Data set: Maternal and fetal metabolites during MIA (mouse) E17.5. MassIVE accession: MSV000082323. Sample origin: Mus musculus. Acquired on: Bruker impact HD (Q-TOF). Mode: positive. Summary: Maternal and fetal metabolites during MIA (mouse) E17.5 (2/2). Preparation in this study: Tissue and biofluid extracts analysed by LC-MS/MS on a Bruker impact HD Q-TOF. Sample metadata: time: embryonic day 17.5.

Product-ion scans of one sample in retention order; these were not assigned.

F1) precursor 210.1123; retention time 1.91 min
ProductMz	Intensity [%]
96.046	18
120.075	5
124.078	8
131.049	4
136.074	8
141.088	5
142.112	4
147.114	4
149.048	5
149.094	5
151.047	4
154.076	5
160.089	5
163.064	4
166.088	5
175.150	4
188.124	5
192.103	4
194.091	4
195.060	4
195.122	4
210.113	100

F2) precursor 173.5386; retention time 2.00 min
ProductMz	Intensity [%]
79.055	12
98.094	13
99.067	11
109.965	12
113.963	31
116.985	15
131.974	48
132.080	26
142.131	20
147.013	28
148.038	100
149.036	12
152.009	30
155.073	12
156.100	51
161.011	74
161.045	23
162.033	39
162.052	27
164.950	14
170.017	39
171.034	13

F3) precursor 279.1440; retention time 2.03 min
ProductMz	Intensity [%]
92.058	6
110.060	4
114.066	100
115.067	12
116.068	4
120.079	11
121.062	5
147.040	5
148.045	5
160.062	6
166.084	7
182.125	5
188.051	5
190.047	7
195.020	4
202.005	5
210.911	6
231.100	6
255.045	5
259.150	6
260.120	9
279.144	69

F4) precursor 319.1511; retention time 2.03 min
ProductMz	Intensity [%]
146.060	9
165.822	6
219.118	7
231.070	16
234.139	6
236.006	6
239.088	7
255.106	6
259.118	20
264.002	6
277.128	69
278.136	17
282.025	8
284.114	8
285.120	6
290.170	7
299.178	7
302.119	30
303.130	11
309.095	7
317.115	8
319.151	100

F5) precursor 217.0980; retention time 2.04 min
ProductMz	Intensity [%]
86.096	5
101.975	6
110.062	6
132.960	5
134.059	9
137.067	8
142.077	6
143.082	6
144.080	100
145.030	8
145.079	9
155.968	5
159.095	6
170.115	5
171.062	5
173.987	6
174.042	6
177.106	9
183.103	5
186.003	5
205.053	5
217.099	74

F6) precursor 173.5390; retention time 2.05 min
ProductMz	Intensity [%]
85.028	11
113.964	19
118.070	11
131.973	15
132.961	11
137.964	15
138.013	29
141.981	12
142.956	20
147.014	11
148.039	100
149.098	14
149.992	27
150.964	10
151.034	15
155.977	13
156.105	30
161.014	69
161.045	61
162.033	44
170.016	42
172.019	12

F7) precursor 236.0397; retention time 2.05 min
ProductMz	Intensity [%]
84.083	22
108.086	14
120.084	12
136.072	16
151.038	13
151.970	15
160.113	13
161.051	13
162.055	100
163.057	41
163.104	13
164.070	13
173.070	16
191.092	17
204.069	16
208.062	17
210.050	13
212.015	14
221.024	48
226.016	20
228.179	13
236.037	24

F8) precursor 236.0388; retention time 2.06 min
ProductMz	Intensity [%]
113.059	20
130.958	13
134.061	15
136.113	19
148.041	48
159.988	14
161.053	23
162.053	100
163.058	17
164.062	15
175.025	16
178.121	14
189.102	14
190.049	65
205.984	17
208.002	14
208.061	17
210.043	37
212.016	51
216.986	14
233.984	52
236.039	53

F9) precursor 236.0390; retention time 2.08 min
ProductMz	Intensity [%]
107.036	11
145.047	15
146.061	14
146.094	15
162.054	100
163.090	15
165.053	12
175.067	13
176.044	16
177.165	11
208.001	12
208.060	25
211.039	12
212.013	19
219.965	14
221.025	39
226.276	18
227.029	15
232.047	11
233.075	12
233.986	20
236.037	59

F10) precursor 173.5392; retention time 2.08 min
ProductMz	Intensity [%]
86.096	8
103.051	6
113.961	12
116.056	8
119.051	9
127.093	7
129.002	9
131.969	13
138.010	16
144.042	7
147.996	7
148.037	56
149.041	12
150.011	7
156.022	7
160.874	9
161.011	100
161.047	11
162.030	25
162.053	12
170.019	64
171.034	29

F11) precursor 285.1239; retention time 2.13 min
ProductMz	Intensity [%]
86.098	25
120.045	10
165.070	11
185.036	10
186.094	17
195.089	11
195.140	11
196.094	10
209.122	11
210.117	13
211.070	15
228.101	11
239.084	16
240.093	18
261.113	11
266.099	10
267.113	23
274.072	10
274.096	11
276.130	12
283.178	15
285.123	100

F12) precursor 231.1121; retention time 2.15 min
ProductMz	Intensity [%]
77.057	16
86.100	12
119.082	13
130.063	28
143.076	17
146.066	12
154.061	29
156.104	13
158.011	11
158.094	93
162.093	12
163.114	13
168.077	20
177.102	11
186.107	11
187.113	19
188.071	50
190.097	14
213.110	13
214.087	45
217.006	14
231.114	100

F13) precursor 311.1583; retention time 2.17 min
ProductMz	Intensity [%]
86.097	8
130.084	8
146.028	11
163.038	9
164.105	14
165.083	9
189.071	15
201.102	8
203.069	9
208.095	14
210.108	9
213.071	9
236.088	12
250.104	12
251.093	15
253.123	12
270.116	9
278.102	15
309.102	10
309.141	14
309.176	9
311.158	100

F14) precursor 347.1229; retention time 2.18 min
ProductMz	Intensity [%]
168.080	10
188.091	7
194.084	9
204.175	6
211.084	23
212.093	8
221.068	10
222.079	11
228.097	7
235.084	8
239.081	8
265.095	9
271.111	7
283.108	9
293.091	18
301.113	15
311.099	24
328.205	14
329.113	30
345.114	15
345.176	17
347.125	100

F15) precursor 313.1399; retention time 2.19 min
ProductMz	Intensity [%]
114.065	77
116.069	14
146.057	14
154.056	14
188.075	16
208.099	20
223.108	17
236.092	66
237.098	19
249.087	14
250.110	28
253.114	51
254.121	16
260.099	26
270.144	16
278.099	33
278.123	19
279.116	16
297.156	26
311.157	100
311.196	17
313.136	52

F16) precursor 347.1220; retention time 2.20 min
ProductMz	Intensity [%]
193.075	45
210.077	15
213.068	28
221.071	17
222.114	13
223.085	13
224.089	14
239.085	14
242.085	15
250.101	25
283.106	17
284.104	20
285.122	15
295.098	15
301.121	26
311.099	31
327.090	13
329.114	43
329.186	15
331.128	26
345.112	14
347.125	100

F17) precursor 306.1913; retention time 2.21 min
ProductMz	Intensity [%]
85.066	36
106.006	22
118.051	31
120.080	28
129.073	25
156.079	39
163.114	33
209.120	39
211.107	28
217.098	22
228.161	40
243.073	35
246.169	66
262.148	27
269.132	26
271.165	26
290.106	33
298.148	24
299.787	26
304.124	22
304.178	23
306.194	100

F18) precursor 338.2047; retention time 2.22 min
ProductMz	Intensity [%]
86.098	14
117.073	16
120.081	13
130.090	17
145.051	12
161.071	15
166.085	23
178.092	12
187.125	14
195.116	11
206.140	11
208.064	24
234.123	16
247.182	26
257.165	12
276.139	19
292.199	22
293.202	11
336.122	14
336.170	33
336.652	11
338.206	100

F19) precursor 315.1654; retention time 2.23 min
ProductMz	Intensity [%]
86.093	7
114.066	100
164.108	9
166.058	11
180.101	7
188.070	6
208.093	7
210.109	6
211.111	6
226.066	7
236.089	19
250.108	8
251.110	6
253.117	21
254.124	10
278.101	36
279.108	9
297.122	8
297.158	9
313.140	24
313.217	10
315.166	90

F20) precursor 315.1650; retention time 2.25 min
ProductMz	Intensity [%]
86.096	4
114.065	100
161.059	5
164.106	5
166.061	9
209.023	9
210.113	7
222.078	5
236.091	9
237.095	5
250.107	7
251.107	5
253.117	14
254.117	5
260.092	5
278.097	8
279.103	7
298.107	4
298.171	4
313.114	8
313.141	9
315.165	70

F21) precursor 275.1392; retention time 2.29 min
ProductMz	Intensity [%]
99.985	9
107.048	9
120.083	9
138.091	9
157.057	9
161.039	12
161.061	10
166.119	11
171.033	9
177.077	9
181.056	9
182.155	8
195.010	9
228.034	9
233.005	12
240.069	9
251.019	10
256.136	10
261.824	12
267.084	9
273.181	18
275.141	100

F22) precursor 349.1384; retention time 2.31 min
ProductMz	Intensity [%]
120.081	16
123.042	17
136.073	15
144.081	18
168.078	17
180.081	25
188.128	15
206.119	17
208.071	41
211.113	15
212.074	37
228.097	18
233.154	13
239.076	16
243.080	20
254.076	42
271.104	61
277.117	13
330.102	16
331.130	100
332.126	23
347.135	19

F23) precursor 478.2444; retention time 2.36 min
ProductMz	Intensity [%]
128.049	4
146.061	75
147.063	6
174.055	26
192.064	100
193.067	6
251.166	4
269.174	12
270.174	3

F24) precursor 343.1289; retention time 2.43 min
ProductMz	Intensity [%]
116.073	8
130.087	7
137.061	6
160.097	5
163.073	6
168.065	4
174.114	4
175.124	6
176.110	4
204.137	4
213.066	4
248.093	5
280.026	5
281.006	4
281.073	5
291.992	4
306.108	9
324.187	4
334.176	5
341.146	12
341.174	9
343.129	100

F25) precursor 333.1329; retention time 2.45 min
ProductMz	Intensity [%]
120.080	19
123.042	35
127.042	12
129.999	11
145.064	17
149.058	100
161.065	17
167.070	19
170.060	16
175.071	12
205.082	13
217.085	15
217.130	14
222.065	15
249.126	14
279.097	18
297.109	77
298.115	27
314.103	11
315.123	20
331.157	23
333.137	28

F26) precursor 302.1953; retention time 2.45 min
ProductMz	Intensity [%]
88.075	12
109.054	11
116.071	11
128.070	25
130.063	16
142.074	17
149.057	12
159.092	33
176.121	11
193.136	11
202.109	24
238.999	33
255.070	13
255.099	17
255.181	15
275.025	15
280.022	17
285.125	15
300.170	18
300.197	17
300.262	11
302.195	100

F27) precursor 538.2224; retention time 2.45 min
ProductMz	Intensity [%]
147.041	19
205.014	13
206.119	47
207.119	16
223.030	13
241.040	13
241.142	14
269.134	12
295.222	20
302.072	15
371.078	26
375.240	14
389.093	24
458.266	100
459.282	19
466.168	12
498.485	13
519.167	14
527.208	13
535.293	25
536.307	17
538.219	23

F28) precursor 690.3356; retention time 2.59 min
ProductMz	Intensity [%]
212.074	18
213.125	100
214.124	11
230.088	19
236.078	7
248.092	8
269.104	7
271.068	7
297.122	7
301.117	11
303.120	8
312.098	7
319.134	8
329.118	25
391.658	10
403.154	7
453.152	9
523.179	10
672.329	10
688.184	7
688.294	10
690.338	38

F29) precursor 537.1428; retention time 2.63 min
ProductMz	Intensity [%]
187.008	10
205.017	45
206.019	6
223.028	88
224.031	8
241.038	100
242.042	15
251.128	5
259.047	18
260.050	4
293.139	5
307.123	3
371.081	61
372.086	11
389.090	95
390.096	15
534.253	3

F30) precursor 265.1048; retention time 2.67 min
ProductMz	Intensity [%]
110.069	7
118.083	5
119.052	5
123.116	6
128.046	5
129.101	5
134.068	7
135.046	4
139.110	5
147.043	7
149.100	6
163.145	5
195.150	5
196.009	5
220.108	5
223.028	6
223.131	5
241.034	6
247.130	8
257.112	5
259.059	6
265.105	100

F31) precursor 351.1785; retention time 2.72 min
ProductMz	Intensity [%]
86.032	10
121.069	10
135.078	8
143.095	16
144.083	8
145.067	9
159.093	8
190.136	9
202.107	13
207.156	10
216.125	22
243.146	13
248.139	100
250.154	30
266.146	25
268.124	8
269.168	10
284.186	9
321.046	9
349.130	31
349.215	12
351.180	14

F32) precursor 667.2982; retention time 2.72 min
ProductMz	Intensity [%]
125.081	19
136.078	31
142.088	23
154.085	19
164.071	23
172.035	34
174.055	35
182.081	36
204.065	47
313.120	36
337.095	24
345.141	25
347.159	19
351.173	19
361.163	27
454.202	25
620.136	21
635.263	39
648.326	27
665.189	26
665.269	21
667.299	100

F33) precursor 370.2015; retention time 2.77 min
ProductMz	Intensity [%]
87.042	20
122.867	15
137.078	15
143.095	15
143.124	14
147.117	22
161.060	14
165.062	17
179.036	15
179.087	17
208.095	16
212.064	14
213.124	14
221.098	13
260.104	15
268.097	15
329.138	16
353.102	24
353.210	18
355.227	21
368.194	29
370.197	100

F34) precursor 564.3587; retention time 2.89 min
ProductMz	Intensity [%]
89.060	32
133.085	23
164.103	4
175.100	5
177.112	17
181.064	4
196.128	5
205.101	4
206.118	4
221.133	3
229.115	5
293.143	3
309.068	4
354.689	4
429.153	3
453.206	5
459.144	4
503.323	3
547.335	28
548.337	7
561.262	5
564.360	100

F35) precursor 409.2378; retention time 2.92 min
ProductMz	Intensity [%]
86.094	17
110.071	23
120.080	20
129.103	15
132.104	9
166.061	6
181.105	6
184.078	5
202.112	9
209.103	8
217.135	11
233.170	7
245.133	12
260.199	5
261.158	7
278.114	7
322.182	5
340.198	10
358.210	11
407.127	6
407.228	8
409.235	100

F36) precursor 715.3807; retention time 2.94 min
ProductMz	Intensity [%]
157.134	3
199.090	3
227.082	6
241.103	4
256.162	4
282.178	3
311.169	3
312.137	20
312.174	3
340.168	4
383.178	8
411.212	4
456.228	7
482.239	5
499.267	12
500.278	3
527.262	26
528.267	8
598.342	4
626.328	20
627.335	7
715.379	100

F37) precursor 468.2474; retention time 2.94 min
ProductMz	Intensity [%]
120.079	7
132.079	7
147.040	16
177.055	50
200.106	6
204.098	6
206.107	8
211.083	6
214.087	6
218.040	6
234.112	31
239.124	9
292.201	8
293.217	12
301.072	8
322.212	21
327.141	19
328.132	8
335.119	8
391.222	6
466.273	10
468.250	100

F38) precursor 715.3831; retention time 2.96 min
ProductMz	Intensity [%]
137.061	13
175.089	14
199.090	12
213.106	23
219.123	11
227.093	21
241.100	16
282.185	15
311.175	15
312.132	23
383.175	29
407.137	11
428.146	12
456.192	14
456.217	12
482.240	15
499.267	24
527.264	60
597.256	12
626.337	33
627.332	14
715.377	100

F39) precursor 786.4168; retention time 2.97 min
ProductMz	Intensity [%]
143.080	10
173.075	14
212.100	10
227.088	15
232.062	12
241.102	15
282.178	15
312.138	21
359.174	12
383.169	38
428.233	12
442.206	10
467.150	10
482.239	13
499.268	32
527.258	58
528.267	19
556.289	10
626.331	25
697.372	21
698.372	10
786.416	100

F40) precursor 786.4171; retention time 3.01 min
ProductMz	Intensity [%]
185.132	10
212.106	11
241.095	17
272.108	18
312.140	14
331.168	10
340.164	11
343.152	13
371.175	16
383.180	24
385.184	11
401.184	13
417.089	12
430.168	13
499.276	20
500.244	10
527.262	46
626.335	38
627.341	17
682.346	11
697.369	16
786.419	100

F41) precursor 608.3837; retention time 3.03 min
ProductMz	Intensity [%]
84.084	21
89.060	20
126.052	14
130.044	14
141.019	17
148.059	14
177.109	19
207.114	30
233.152	17
248.134	14
353.066	15
385.216	17
459.187	18
555.281	17
586.285	14
588.680	17
591.353	40
605.222	33
605.256	27
606.211	36
606.337	33
608.391	100

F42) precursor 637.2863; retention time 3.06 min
ProductMz	Intensity [%]
166.087	25
193.084	11
279.113	11
307.164	12
311.138	90
312.144	28
313.156	22
319.113	14
338.117	14
339.138	38
350.110	12
358.165	11
452.218	100
453.228	22
461.245	11
478.195	30
479.200	16
593.296	28
619.279	46
635.220	15
635.382	12
637.286	79

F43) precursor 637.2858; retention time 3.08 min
ProductMz	Intensity [%]
87.094	21
164.070	19
166.083	19
191.223	19
251.117	19
279.111	38
290.103	21
297.104	22
311.142	47
312.144	39
313.149	60
337.117	32
339.135	23
374.130	19
452.212	70
453.228	26
478.197	25
593.297	46
619.284	64
620.277	33
635.221	28
637.284	100

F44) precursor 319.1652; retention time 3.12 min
ProductMz	Intensity [%]
89.059	20
125.076	16
131.083	14
132.083	15
133.063	19
138.096	14
138.942	14
143.092	14
146.061	35
172.074	15
199.127	16
200.141	16
229.162	16
246.138	20
257.042	18
257.166	38
275.140	16
292.115	15
301.144	20
317.119	18
317.195	15
319.161	100

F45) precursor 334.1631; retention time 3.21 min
ProductMz	Intensity [%]
93.070	6
107.047	8
133.065	23
143.097	6
157.071	6
161.055	8
162.064	9
185.124	6
191.108	11
253.020	6
253.121	7
259.105	6
265.144	7
269.191	8
281.116	100
282.117	30
297.185	11
299.126	20
300.133	12
316.108	9
317.151	13
332.216	18

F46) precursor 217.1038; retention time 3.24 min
ProductMz	Intensity [%]
107.019	9
133.925	6
151.938	6
155.974	12
158.002	9
170.986	7
171.136	10
173.988	6
175.033	8
183.109	13
184.026	6
185.124	12
190.092	7
192.016	9
196.130	9
199.055	7
199.078	8
205.025	7
209.984	11
210.940	6
215.021	9
217.105	100

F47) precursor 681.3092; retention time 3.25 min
ProductMz	Intensity [%]
148.073	20
220.140	18
267.117	22
271.054	20
305.149	24
327.128	53
335.109	24
355.165	18
426.178	20
443.218	21
496.238	74
497.234	22
498.252	19
540.235	100
591.277	70
595.535	19
635.269	66
678.212	26
678.293	26
679.235	34
679.309	20
679.370	100

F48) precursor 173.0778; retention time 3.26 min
ProductMz	Intensity [%]
84.082	7
131.927	8
131.993	9
139.014	7
143.999	7
149.002	5
149.938	7
150.013	10
152.032	6
155.102	9
155.973	7
167.013	10
168.980	10
169.106	6
173.077	100

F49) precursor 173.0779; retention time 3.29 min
ProductMz	Intensity [%]
111.982	12
113.956	12
121.003	8
127.035	9
129.991	7
130.993	16
131.927	22
149.063	12
149.939	9
150.012	9
155.889	5
167.014	9
173.077	100

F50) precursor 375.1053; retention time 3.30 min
ProductMz	Intensity [%]
125.057	11
133.060	14
149.058	22
175.148	10
195.064	16
202.116	11
211.094	12
235.202	12
270.142	19
292.092	16
297.075	62
314.076	14
338.157	15
339.165	10
356.164	11
357.099	100
357.189	11
358.100	17
364.875	11
373.139	13
373.195	30
373.256	12

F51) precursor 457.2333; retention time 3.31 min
ProductMz	Intensity [%]
85.067	12
104.053	17
127.093	13
143.116	11
150.055	15
186.967	11
206.117	64
229.155	12
275.103	11
291.170	21
292.156	29
298.147	18
309.178	38
310.183	12
332.665	13
391.248	11
435.161	14
437.283	12
438.210	13
439.253	11
455.253	14
457.230	100

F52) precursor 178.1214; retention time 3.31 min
ProductMz	Intensity [%]
84.938	10
85.066	12
119.047	16
149.010	11
149.060	13
150.090	24
166.079	15
167.082	12
176.091	16
178.125	100

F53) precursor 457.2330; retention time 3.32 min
ProductMz	Intensity [%]
86.093	12
126.092	14
137.061	9
144.101	19
150.059	10
163.080	8
187.142	8
206.117	31
267.204	8
271.082	8
291.167	14
307.146	8
309.181	29
369.201	8
397.090	8
411.229	10
441.239	8
449.207	8
454.201	9
455.171	16
455.271	14
457.232	100

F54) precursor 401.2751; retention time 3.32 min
ProductMz	Intensity [%]
86.093	11
100.111	49
145.064	7
148.074	6
161.087	8
171.154	7
194.118	8
199.145	6
213.195	100
225.166	6
241.191	91
242.194	13
249.075	7
272.152	7
288.189	15
312.229	55
324.102	6
339.158	8
384.241	10
399.200	25
399.276	10
401.273	66

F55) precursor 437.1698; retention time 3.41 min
ProductMz	Intensity [%]
89.058	6
163.111	5
167.075	6
232.127	4
250.066	5
303.210	5
306.053	5
319.052	6
321.074	4
349.072	22
362.069	6
366.096	7
372.097	4
378.098	39
379.107	14
383.244	5
420.143	37
421.154	5
421.199	6
435.143	5
435.205	7
437.171	100

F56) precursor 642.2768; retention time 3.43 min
ProductMz	Intensity [%]
119.056	9
136.076	100
163.085	10
188.070	30
207.100	8
303.072	9
306.144	32
313.123	9
316.131	10
337.140	22
355.101	8
392.186	15
420.172	17
421.186	9
438.180	22
451.200	10
479.191	9
607.262	10
624.262	15
624.304	11
625.278	17
640.327	10

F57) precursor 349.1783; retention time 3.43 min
ProductMz	Intensity [%]
107.084	31
136.076	25
142.085	80
145.062	23
151.102	17
161.129	16
164.069	73
182.078	100
219.115	95
220.113	25
244.098	20
277.216	17
287.134	25
302.132	24
311.203	15
313.108	29
313.236	21
316.087	15
331.159	55
340.658	15
347.182	20
347.227	44

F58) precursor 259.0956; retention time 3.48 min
ProductMz	Intensity [%]
83.047	11
98.971	17
122.034	7
124.997	7
133.062	10
139.037	72
171.089	7
176.968	7
183.103	15
186.052	12
186.094	8
189.118	13
193.991	7
195.021	8
205.121	7
207.083	7
212.037	14
215.160	7
221.050	9
229.112	9
240.148	9
259.098	100

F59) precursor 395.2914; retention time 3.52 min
ProductMz	Intensity [%]
130.063	19
132.086	51
162.097	14
177.089	13
185.136	14
187.119	37
201.099	14
213.125	14
217.033	14
246.234	18
260.205	15
272.159	17
359.263	30
360.276	14
375.120	14
376.275	15
377.276	58
378.276	20
393.138	21
393.238	27
393.265	26
395.289	100

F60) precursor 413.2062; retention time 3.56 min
ProductMz	Intensity [%]
118.144	6
130.084	8
140.072	6
145.026	28
176.073	8
177.054	100
178.058	6
199.145	7
237.158	14
238.159	8
248.125	8
253.159	7
257.091	6
283.068	7
297.118	6
367.174	8
391.093	26
393.256	6
411.177	12
411.232	28
411.297	6
413.212	51

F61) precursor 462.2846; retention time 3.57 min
ProductMz	Intensity [%]
99.081	10
104.052	20
133.031	15
133.061	7
136.061	6
150.058	100
151.066	9
159.076	6
166.084	8
189.112	8
205.051	8
243.141	11
244.115	7
267.159	7
269.195	7
295.233	8
347.156	8
442.197	8
443.180	8
445.290	12
460.195	15
460.285	11

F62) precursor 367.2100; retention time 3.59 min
ProductMz	Intensity [%]
119.087	12
147.114	7
157.067	8
160.079	8
165.145	8
184.135	11
285.179	10
294.120	9
295.205	8
303.195	8
305.117	8
317.174	8
320.741	7
324.166	8
331.228	7
333.234	8
347.190	9
348.171	11
357.711	10
365.143	15
365.204	14
367.214	100

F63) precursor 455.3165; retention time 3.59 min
ProductMz	Intensity [%]
95.085	29
119.083	16
121.103	24
133.066	19
145.101	16
165.021	20
167.083	16
173.131	32
295.152	22
391.295	24
395.251	16
402.227	18
409.308	18
419.159	16
421.765	19
422.286	17
431.190	16
437.308	41
438.310	26
453.229	30
453.260	24
455.311	100
